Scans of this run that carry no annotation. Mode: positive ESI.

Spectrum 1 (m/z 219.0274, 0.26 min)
>10% at m/z 82.947 / 85.028 / 90.977 / 104.106 / 160.036 / 162.051 / 177.060 / 219.027.
<10% at m/z 159.062 / 175.061.

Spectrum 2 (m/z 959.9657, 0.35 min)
>10% at m/z 135.009 / 164.919 / 203.052 / 922.018 / 957.974 / 959.962.
<10% at m/z 229.926 / 321.930 / 442.976 / 677.981.

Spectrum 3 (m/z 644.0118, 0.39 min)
>10% at m/z 203.055 / 644.012.
<10% at m/z 150.015 / 280.970 / 288.986 / 322.949 / 349.002 / 366.901 / 462.051 / 514.113.

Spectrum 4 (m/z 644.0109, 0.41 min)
>10% at m/z 176.066 / 203.057 / 268.966 / 277.198 / 311.016 / 540.868 / 644.015.
<10% at m/z 326.992 / 403.016 / 590.042.

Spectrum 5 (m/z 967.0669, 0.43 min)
>10% at m/z 675.972 / 677.983 / 922.008 / 923.011.
<10% at m/z 249.931 / 254.844 / 388.993 / 563.953 / 789.977 / 808.994.

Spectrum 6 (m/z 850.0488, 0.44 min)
>10% at m/z 675.984 / 808.000 / 808.995 / 850.050.
<10% at m/z 229.929 / 299.916 / 319.941 / 320.942 / 543.971 / 809.996.

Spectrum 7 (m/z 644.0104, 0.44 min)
>10% at m/z 644.012.
<10% at m/z 203.055 / 230.954 / 234.980 / 284.058 / 284.984 / 294.858 / 372.079 / 487.117 / 626.674.

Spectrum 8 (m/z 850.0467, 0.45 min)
>10% at m/z 808.003 / 809.007 / 850.048.
<10% at m/z 185.949 / 228.913 / 243.942 / 245.942 / 256.964 / 543.958 / 675.976.

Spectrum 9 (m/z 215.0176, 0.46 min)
>10% at m/z 86.097 / 113.024 / 131.928 / 139.077 / 172.995 / 185.967 / 190.987 / 197.008 / 215.021.
<10% at m/z 178.998.

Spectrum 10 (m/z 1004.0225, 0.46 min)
>10% at m/z 922.018 / 943.993 / 944.993.
<10% at m/z 82.947 / 83.023 / 117.993 / 226.046 / 443.063 / 579.012 / 814.984.

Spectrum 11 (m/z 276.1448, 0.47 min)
>10% at m/z 97.028 / 115.112 / 126.054 / 127.038 / 132.098 / 147.081 / 205.007 / 230.140 / 258.134 / 276.148.

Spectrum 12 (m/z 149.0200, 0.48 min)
>10% at m/z 102.053 / 104.052 / 133.019 / 133.031 / 149.021.
<10% at m/z 84.960 / 102.095 / 132.980 / 132.997 / 145.001.

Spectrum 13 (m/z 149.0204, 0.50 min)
>10% at m/z 89.059 / 104.055 / 104.995 / 112.954 / 120.053 / 131.049 / 133.019 / 133.034 / 149.022.
<10% at m/z 84.964.

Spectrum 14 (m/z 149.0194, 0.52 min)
>10% at m/z 84.961 / 102.057 / 102.978 / 103.057 / 104.053 / 120.052 / 131.932 / 132.008 / 133.031 / 149.019.

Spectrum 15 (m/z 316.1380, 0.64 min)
>10% at m/z 132.103 / 181.094 / 196.097 / 275.289 / 316.141.
<10% at m/z 82.947 / 173.043 / 196.004 / 218.118 / 272.155.

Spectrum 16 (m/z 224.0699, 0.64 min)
>10% at m/z 85.028 / 103.035 / 120.079 / 127.037 / 145.049 / 146.058 / 149.024 / 166.087 / 177.058 / 182.981.

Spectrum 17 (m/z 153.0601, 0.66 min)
>10% at m/z 153.061.
<10% at m/z 93.036 / 106.064 / 106.992 / 110.059 / 110.961 / 112.053 / 134.943 / 136.039 / 136.863.

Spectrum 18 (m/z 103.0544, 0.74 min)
>10% at m/z 77.038 / 85.085 / 97.028 / 103.053.
<10% at m/z 79.061 / 84.947.

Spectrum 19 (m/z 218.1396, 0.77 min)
>10% at m/z 85.029 / 141.000 / 142.016 / 145.070 / 146.035 / 159.060 / 168.961 / 176.987 / 180.003 / 218.142.

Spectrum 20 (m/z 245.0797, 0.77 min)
>10% at m/z 74.977 / 118.086 / 136.876 / 149.963 / 154.076 / 157.993 / 162.014 / 166.087 / 197.921 / 245.080.

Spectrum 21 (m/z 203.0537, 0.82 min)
>10% at m/z 84.960 / 90.948 / 118.943 / 141.959 / 142.962 / 145.066 / 159.968 / 163.025 / 166.965 / 203.052.

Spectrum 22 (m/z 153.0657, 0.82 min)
>10% at m/z 125.059 / 153.063.
<10% at m/z 93.033 / 94.040 / 110.063 / 111.039 / 125.008 / 125.082 / 134.988 / 136.038.

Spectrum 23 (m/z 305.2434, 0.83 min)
>10% at m/z 82.945 / 126.092 / 153.005 / 187.115 / 227.926 / 233.065 / 238.883 / 250.837 / 261.043 / 305.247.

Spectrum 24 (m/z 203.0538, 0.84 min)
>10% at m/z 97.973 / 118.944 / 136.954 / 141.962 / 145.066 / 146.071 / 159.968 / 177.986 / 203.056.
<10% at m/z 84.961.

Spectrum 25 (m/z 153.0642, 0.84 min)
>10% at m/z 125.060 / 153.065.
<10% at m/z 82.026 / 108.042 / 110.061 / 116.932 / 125.001 / 125.021 / 134.942 / 136.038.

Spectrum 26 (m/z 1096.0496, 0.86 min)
>10% at m/z 175.051 / 922.018 / 943.996 / 945.005.
<10% at m/z 181.080 / 509.901 / 563.691 / 574.908 / 883.463 / 946.005.

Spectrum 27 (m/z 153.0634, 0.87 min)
>10% at m/z 125.001 / 136.040 / 153.066.
<10% at m/z 97.954 / 106.989 / 107.951 / 108.046 / 128.990 / 131.981 / 134.967.

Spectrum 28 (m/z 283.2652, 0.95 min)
>10% at m/z 83.087 / 120.082 / 129.090 / 152.058 / 166.085 / 191.987 / 218.951 / 223.135 / 265.024 / 283.263.

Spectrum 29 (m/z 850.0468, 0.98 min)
>10% at m/z 675.983 / 808.003 / 808.998 / 850.050.
<10% at m/z 175.989 / 228.911 / 245.938 / 248.920 / 563.970 / 583.985.

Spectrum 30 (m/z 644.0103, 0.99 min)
>10% at m/z 200.255 / 203.051 / 644.016.
<10% at m/z 220.027 / 310.977 / 312.937 / 413.323 / 454.985 / 521.355 / 564.857.

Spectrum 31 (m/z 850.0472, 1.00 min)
>10% at m/z 808.001 / 809.003 / 850.052.
<10% at m/z 175.989 / 203.048 / 246.918 / 248.920 / 431.939 / 675.981 / 693.962.

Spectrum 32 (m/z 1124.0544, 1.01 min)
>10% at m/z 192.067 / 203.054 / 209.093 / 943.988 / 944.997.
<10% at m/z 200.013 / 411.871 / 457.761 / 922.001 / 945.988.

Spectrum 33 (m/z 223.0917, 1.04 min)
>10% at m/z 91.039 / 120.083 / 130.998 / 145.015 / 145.051 / 149.024 / 159.969 / 161.964 / 166.086 / 177.052.

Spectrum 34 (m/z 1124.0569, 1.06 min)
>10% at m/z 203.054 / 204.060 / 943.995 / 945.031.
<10% at m/z 209.094 / 221.067 / 600.945 / 685.129 / 922.022 / 923.009.

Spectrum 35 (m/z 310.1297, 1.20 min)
>10% at m/z 83.085 / 123.048 / 137.046 / 156.082 / 216.099 / 230.875 / 230.951 / 265.123 / 293.117 / 310.128.

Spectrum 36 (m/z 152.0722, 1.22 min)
>10% at m/z 119.018 / 130.020 / 131.006 / 152.072.
<10% at m/z 98.973 / 114.913 / 136.039 / 146.030.

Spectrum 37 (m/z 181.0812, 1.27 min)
>10% at m/z 97.970 / 117.058 / 121.101 / 137.097 / 138.068 / 139.961 / 141.960 / 157.976 / 159.970 / 181.078.

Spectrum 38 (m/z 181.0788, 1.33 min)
>10% at m/z 97.970 / 113.963 / 123.038 / 139.962 / 141.959 / 157.975 / 159.970 / 170.091 / 179.131 / 181.078.

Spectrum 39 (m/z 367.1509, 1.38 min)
>10% at m/z 130.066 / 144.082 / 146.061 / 188.072 / 229.098 / 276.125 / 332.113 / 349.143 / 350.144 / 367.154.

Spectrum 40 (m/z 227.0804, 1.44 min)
>10% at m/z 99.081 / 128.955 / 134.937 / 153.054 / 166.087 / 183.114 / 202.919 / 209.159 / 211.049 / 227.078.

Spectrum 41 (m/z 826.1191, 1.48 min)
>10% at m/z 188.072 / 205.098 / 206.101 / 622.034.
<10% at m/z 146.060 / 170.030 / 349.145 / 558.025 / 623.018 / 822.049.

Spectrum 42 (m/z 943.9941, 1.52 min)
>10% at m/z 205.101 / 249.062 / 498.009 / 922.016 / 944.001.
<10% at m/z 316.016 / 467.106 / 721.149 / 734.585 / 743.176.

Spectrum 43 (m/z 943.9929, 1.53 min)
>10% at m/z 175.030 / 188.069 / 943.989.
<10% at m/z 257.989 / 425.012 / 430.976 / 472.017 / 480.905 / 888.132 / 940.993.

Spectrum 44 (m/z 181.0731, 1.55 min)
>10% at m/z 124.051 / 159.971 / 181.074.
<10% at m/z 97.968 / 125.051 / 131.978 / 139.981 / 141.959 / 142.064 / 157.974.

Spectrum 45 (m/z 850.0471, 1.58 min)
>10% at m/z 808.002 / 809.012 / 850.042.
<10% at m/z 143.969 / 175.035 / 247.936 / 299.924 / 319.935 / 543.957 / 563.968.

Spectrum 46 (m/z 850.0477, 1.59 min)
>10% at m/z 807.999 / 809.016 / 850.044.
<10% at m/z 175.035 / 175.987 / 236.972 / 413.906 / 543.960 / 675.962 / 810.013.

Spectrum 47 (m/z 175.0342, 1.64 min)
>10% at m/z 92.900 / 116.976 / 134.941 / 134.993 / 144.050 / 149.020 / 175.036.
<10% at m/z 106.994 / 128.048 / 141.091.

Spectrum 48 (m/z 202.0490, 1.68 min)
>10% at m/z 123.969 / 145.067 / 145.132 / 146.069 / 159.966 / 178.998 / 185.992 / 188.073 / 188.125 / 202.045.

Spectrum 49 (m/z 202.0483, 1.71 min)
>10% at m/z 145.065 / 145.136 / 159.967 / 202.051.
<10% at m/z 155.001 / 160.962 / 167.149 / 182.053 / 186.986 / 187.161.

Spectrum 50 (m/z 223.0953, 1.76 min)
>10% at m/z 105.036 / 129.058 / 142.984 / 149.027 / 153.004 / 154.082 / 159.967 / 177.055 / 201.960 / 209.106.

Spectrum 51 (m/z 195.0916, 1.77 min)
>10% at m/z 138.064 / 195.089.
<10% at m/z 97.993 / 118.940 / 134.089 / 135.043 / 155.969 / 158.013 / 176.042 / 185.052.

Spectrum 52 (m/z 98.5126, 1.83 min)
>10% at m/z 87.006 / 90.948 / 96.012 / 97.008.

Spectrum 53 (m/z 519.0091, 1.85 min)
>10% at m/z 95.996 / 188.988 / 395.476 / 429.017 / 482.480 / 485.347 / 498.499 / 507.495 / 508.502 / 519.008.

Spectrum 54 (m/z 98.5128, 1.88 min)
>10% at m/z 77.998 / 86.007 / 87.005 / 93.021 / 96.009.

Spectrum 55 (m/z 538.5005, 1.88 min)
>10% at m/z 84.081 / 152.999 / 238.002 / 339.819 / 453.947 / 454.935 / 498.490 / 507.493 / 516.506 / 529.223.

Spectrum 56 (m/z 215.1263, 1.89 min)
>10% at m/z 123.080 / 133.930 / 160.005 / 179.113 / 184.051 / 193.038 / 198.919 / 199.168 / 215.126.
<10% at m/z 193.010.

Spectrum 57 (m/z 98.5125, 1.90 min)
>10% at m/z 77.999 / 80.059 / 87.005 / 88.026 / 96.010 / 97.008.

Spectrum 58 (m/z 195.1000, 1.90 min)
>10% at m/z 89.058 / 108.047 / 113.942 / 113.966 / 135.043 / 135.927 / 166.948 / 167.013 / 177.130 / 183.114.

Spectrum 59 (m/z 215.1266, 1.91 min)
>10% at m/z 83.019 / 101.059 / 122.064 / 128.976 / 131.928 / 136.077 / 172.957 / 182.059 / 199.134 / 215.128.

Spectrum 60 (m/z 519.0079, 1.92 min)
>10% at m/z 177.105 / 248.058 / 284.938 / 284.979 / 356.924 / 489.988 / 507.497 / 507.685 / 507.996 / 508.969.

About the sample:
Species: Homo sapiens
Instrument: maXis 4G
Preparation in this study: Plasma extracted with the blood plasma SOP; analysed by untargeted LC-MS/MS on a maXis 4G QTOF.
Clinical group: liver cirrhosis
Material: blood plasma
Data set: Nobel twin study blood plasma
